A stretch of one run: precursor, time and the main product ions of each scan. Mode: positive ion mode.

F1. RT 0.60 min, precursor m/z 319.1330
- TALL, 40-100%: 211.086
- MEDIUM, 10-40%: 223.084,227.090,301.118,319.131
- SHORT, 0-10%: 154.941,212.091,224.094,265.095,283.108

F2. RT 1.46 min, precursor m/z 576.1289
- TALL, 40-100%: 210.045,236.024,254.033,397.071,415.082
- MEDIUM, 10-40%: 192.033,218.013,228.054,272.044,327.102

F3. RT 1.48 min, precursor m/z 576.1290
- TALL, 40-100%: 236.023,254.034,397.071,415.081
- MEDIUM, 10-40%: 192.032,210.045,228.055,272.043,327.102,345.109

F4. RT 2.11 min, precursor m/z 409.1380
- TALL, 40-100%: 216.064
- MEDIUM, 10-40%: 217.069,250.040,268.049
- SHORT, 0-10%: 136.060,163.008,199.026,224.056,262.994

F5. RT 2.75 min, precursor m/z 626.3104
- TALL, 40-100%: 623.033
- MEDIUM, 10-40%: 384.271,541.009,624.034
- SHORT, 0-10%: 477.994,478.994,512.328,540.003,559.021,622.024

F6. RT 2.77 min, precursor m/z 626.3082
- TALL, 40-100%: 623.031
- MEDIUM, 10-40%: 384.271,541.008,624.034
- SHORT, 0-10%: 241.083,369.145,385.275,512.330,559.021,622.030

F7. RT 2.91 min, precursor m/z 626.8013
- TALL, 40-100%: 624.034
- MEDIUM, 10-40%: 385.260,541.010,623.032,625.035
- SHORT, 0-10%: 101.073,175.122,368.234,386.255,542.017

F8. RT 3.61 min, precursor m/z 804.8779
- TALL, 40-100%: 302.134
- MEDIUM, 10-40%: 155.083,303.138
- SHORT, 0-10%: 205.083

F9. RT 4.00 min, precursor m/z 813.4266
- TALL, 40-100%: 284.124,397.209
- MEDIUM, 10-40%: 155.081,247.129,369.212,496.275,625.311,633.817,642.347,643.330

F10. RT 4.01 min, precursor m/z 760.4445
- TALL, 40-100%: 244.129
- MEDIUM, 10-40%: 147.077,185.165,213.159,245.133,354.212,504.248,524.315
- SHORT, 0-10%: 129.100,514.284

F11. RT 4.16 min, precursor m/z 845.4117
- TALL, 40-100%: 183.150,211.145,415.236,845.411
- MEDIUM, 10-40%: 184.153,188.072,205.098,268.166,318.182,416.238

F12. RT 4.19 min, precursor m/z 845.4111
- TALL, 40-100%: 183.150,211.145,415.235,845.411
- MEDIUM, 10-40%: 70.067,188.072,205.096,268.167,318.181,416.237

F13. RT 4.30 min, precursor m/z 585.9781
- TALL, 40-100%: 120.082,219.148
- MEDIUM, 10-40%: 129.104,141.100,169.097,217.136,227.102,245.128,247.143,326.169

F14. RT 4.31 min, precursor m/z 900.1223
- TALL, 40-100%: 428.214
- MEDIUM, 10-40%: 226.119,314.132,323.172,331.165,429.220
- SHORT, 0-10%: 136.078,243.141,274.096,673.347

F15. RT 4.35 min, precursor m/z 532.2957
- TALL, 40-100%: 120.081,129.102,219.149
- MEDIUM, 10-40%: 84.082,169.097,186.123,199.107,217.132,227.103,247.144

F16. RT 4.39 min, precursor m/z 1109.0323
- TALL, 40-100%: 212.103,415.234,1109.029
- MEDIUM, 10-40%: 183.149,211.144,416.237,845.409,950.963,951.459,951.958

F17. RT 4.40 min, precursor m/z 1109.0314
- TALL, 40-100%: 212.103,415.234,1109.032
- MEDIUM, 10-40%: 183.150,211.145,318.181,416.239,422.238,950.961,951.462

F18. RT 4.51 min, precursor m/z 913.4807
- TALL, 40-100%: 284.123,397.208,843.448,844.447
- MEDIUM, 10-40%: 219.134,229.119,496.279,625.319,884.443,913.482

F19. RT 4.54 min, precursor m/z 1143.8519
- TALL, 40-100%: 300.192
- MEDIUM, 10-40%: 157.134,183.149,185.128,211.143,301.200,413.238,1143.853
- SHORT, 0-10%: 203.139,298.211

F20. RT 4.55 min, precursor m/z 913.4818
- TALL, 40-100%: 157.134,300.192
- MEDIUM, 10-40%: 86.098,183.150,185.129,203.139,211.144,301.195,413.239
- SHORT, 0-10%: 284.125

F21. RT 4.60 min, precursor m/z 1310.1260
- TALL, 40-100%: 415.234,1310.126
- MEDIUM, 10-40%: 416.238,605.259,690.346,718.342,719.343
- SHORT, 0-10%: 211.144,546.279,606.261

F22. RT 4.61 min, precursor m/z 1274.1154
- TALL, 40-100%: 415.235,718.341,1274.116
- MEDIUM, 10-40%: 211.143,416.238,534.218,605.254,690.351,719.337,720.338

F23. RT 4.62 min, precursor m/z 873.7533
- TALL, 40-100%: 183.149,188.071,205.098,211.144,415.233,718.337
- MEDIUM, 10-40%: 159.092,212.104,416.237,605.256

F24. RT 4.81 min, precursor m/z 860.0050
- TALL, 40-100%: 169.133,197.128,230.114,240.098,258.109,437.203,860.008
- MEDIUM, 10-40%: 212.103,338.135,850.494

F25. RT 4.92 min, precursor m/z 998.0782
- TALL, 40-100%: 258.109,405.213,534.256,998.079
- MEDIUM, 10-40%: 101.072,136.076,249.160,277.155,441.307,843.460

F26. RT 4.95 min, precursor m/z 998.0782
- TALL, 40-100%: 136.076,249.160,258.108,405.213,441.306,534.257,998.079
- MEDIUM, 10-40%: 101.072,230.114,292.131

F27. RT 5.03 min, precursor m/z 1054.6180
- TALL, 40-100%: 292.130,647.340,1054.621
- MEDIUM, 10-40%: 136.076,227.175,421.171,441.307,518.300,534.257,648.342

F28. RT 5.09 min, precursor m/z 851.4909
- TALL, 40-100%: 169.134,231.171,338.135,409.208,437.202,441.308
- MEDIUM, 10-40%: 183.150,211.145,438.207,550.286

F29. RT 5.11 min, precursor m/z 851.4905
- TALL, 40-100%: 169.135,211.145,231.170,338.135,409.210,437.203,441.307
- MEDIUM, 10-40%: 86.098,183.150,550.287

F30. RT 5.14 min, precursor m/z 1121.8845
- TALL, 40-100%: 136.076,169.134,197.129,231.171,310.213,441.308,730.954,731.454,1008.548,1008.881

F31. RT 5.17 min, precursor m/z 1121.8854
- TALL, 40-100%: 136.076,169.134,197.129,213.160,231.171,310.214,441.307,730.955,731.454,1094.674

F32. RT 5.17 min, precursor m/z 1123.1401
- TALL, 40-100%: 136.076,169.134,197.129,213.161,231.171,310.213,441.309,730.955,731.454,1008.547

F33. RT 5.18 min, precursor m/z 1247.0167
- TALL, 40-100%: 428.214
- MEDIUM, 10-40%: 136.076,217.133,233.097,331.163,429.215,441.312,730.945,731.456,1151.693

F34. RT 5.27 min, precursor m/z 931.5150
- TALL, 40-100%: 136.077,143.118,169.134,231.170,233.129,613.803,649.323,649.824,722.855,779.397

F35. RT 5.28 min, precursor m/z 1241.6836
- TALL, 40-100%: 441.308,649.323,730.954,807.909,808.408,864.449,864.953,921.498,1131.574,1151.695

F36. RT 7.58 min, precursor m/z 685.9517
- TALL, 40-100%: 89.062,133.085,177.113
- MEDIUM, 10-40%: 124.081,144.077,166.092,221.138,289.163,377.219,683.430

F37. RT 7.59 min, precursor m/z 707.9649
- TALL, 40-100%: 89.062,133.086,144.078,166.092,177.113,333.192

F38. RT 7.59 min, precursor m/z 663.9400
- TALL, 40-100%: 89.061,133.087,177.113
- MEDIUM, 10-40%: 144.075,166.091,188.100,221.139,333.188,375.201,377.216

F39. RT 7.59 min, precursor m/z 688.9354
- TALL, 40-100%: 688.934
- SHORT, 0-10%: 133.086,144.079,166.089,289.165,333.189,375.200,685.917

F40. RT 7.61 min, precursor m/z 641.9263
- TALL, 40-100%: 89.061,133.086,177.113
- MEDIUM, 10-40%: 144.079,166.090,221.136,289.164,333.191,377.214,639.408

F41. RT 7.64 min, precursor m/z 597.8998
- TALL, 40-100%: 89.061,113.132,133.087,177.113,188.104,333.195,595.382

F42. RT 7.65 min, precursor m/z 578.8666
- TALL, 40-100%: 578.865
- MEDIUM, 10-40%: 133.086
- SHORT, 0-10%: 89.062,144.077,166.092,177.114,289.161,333.191,377.220,575.414

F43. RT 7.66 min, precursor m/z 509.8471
- TALL, 40-100%: 89.061,133.087,177.114,333.194
- MEDIUM, 10-40%: 102.069,144.079,221.140,289.166,377.211,507.337

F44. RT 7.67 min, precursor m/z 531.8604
- TALL, 40-100%: 89.061,133.086,144.079,177.112,377.217
- MEDIUM, 10-40%: 289.164

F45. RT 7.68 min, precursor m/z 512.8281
- TALL, 40-100%: 512.827
- SHORT, 0-10%: 133.083,177.112,221.139,333.186,377.216,509.808

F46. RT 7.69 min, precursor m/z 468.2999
- TALL, 40-100%: 468.299
- MEDIUM, 10-40%: 89.061,465.287
- SHORT, 0-10%: 133.087,177.115,333.191

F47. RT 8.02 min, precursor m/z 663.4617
- TALL, 40-100%: 663.465
- MEDIUM, 10-40%: 531.260
- SHORT, 0-10%: 365.111

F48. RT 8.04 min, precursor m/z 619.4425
- TALL, 40-100%: 477.985,540.007,619.440
- MEDIUM, 10-40%: 393.969,413.978,415.972,455.985,475.992,558.015
- SHORT, 0-10%: 331.951

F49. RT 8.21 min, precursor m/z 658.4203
- TALL, 40-100%: 658.420
- SHORT, 0-10%: 89.061,133.088,144.078,333.188,365.106,419.233

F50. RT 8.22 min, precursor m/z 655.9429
- TALL, 40-100%: 89.061,133.086,166.091,177.115,221.140,365.109,377.217,485.117

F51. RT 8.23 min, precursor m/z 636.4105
- TALL, 40-100%: 636.407
- SHORT, 0-10%: 89.062,133.085,144.078,166.090,177.113,519.262

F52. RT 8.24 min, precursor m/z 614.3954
- TALL, 40-100%: 614.393
- SHORT, 0-10%: 89.061,102.068,133.087,144.078,166.091,188.105,289.166,333.189,377.215

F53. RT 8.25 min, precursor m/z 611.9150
- TALL, 40-100%: 133.085,144.079,166.088,333.190,365.104

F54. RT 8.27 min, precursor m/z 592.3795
- TALL, 40-100%: 592.380
- SHORT, 0-10%: 133.084,177.113,184.072,289.158,333.190,377.214

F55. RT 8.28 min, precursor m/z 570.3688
- TALL, 40-100%: 570.366
- SHORT, 0-10%: 133.084,144.079,166.090,365.105

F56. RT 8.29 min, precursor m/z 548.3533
- TALL, 40-100%: 548.351
- SHORT, 0-10%: 89.062,133.083,177.113,377.216,545.350,545.855

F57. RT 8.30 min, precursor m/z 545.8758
- TALL, 40-100%: 89.065,133.088,144.078

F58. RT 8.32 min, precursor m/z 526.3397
- TALL, 40-100%: 526.340
- SHORT, 0-10%: 333.193

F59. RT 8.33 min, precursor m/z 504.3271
- TALL, 40-100%: 504.328
- SHORT, 0-10%: 133.088,144.078,421.244,501.376

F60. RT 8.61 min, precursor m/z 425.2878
- TALL, 40-100%: 425.288
- MEDIUM, 10-40%: 365.102
- SHORT, 0-10%: 366.111

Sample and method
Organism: Bos taurus (cow) with fermenting bacteria
MS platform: maXis
Preparation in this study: Ethanol-water extraction (FoodOmics protocol); C18 reverse-phase UHPLC, Bruker maXis Impact HD, ESI positive, MS and MS/MS; sulfadimethoxine internal standard.
This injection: extract: ethanol-water (19:1); brand: homemade (Horizon milk+Kroger yogurt); method: C18 reverse phase, positive ESI, maXis Impact; material: milk with yogurt culture
Study: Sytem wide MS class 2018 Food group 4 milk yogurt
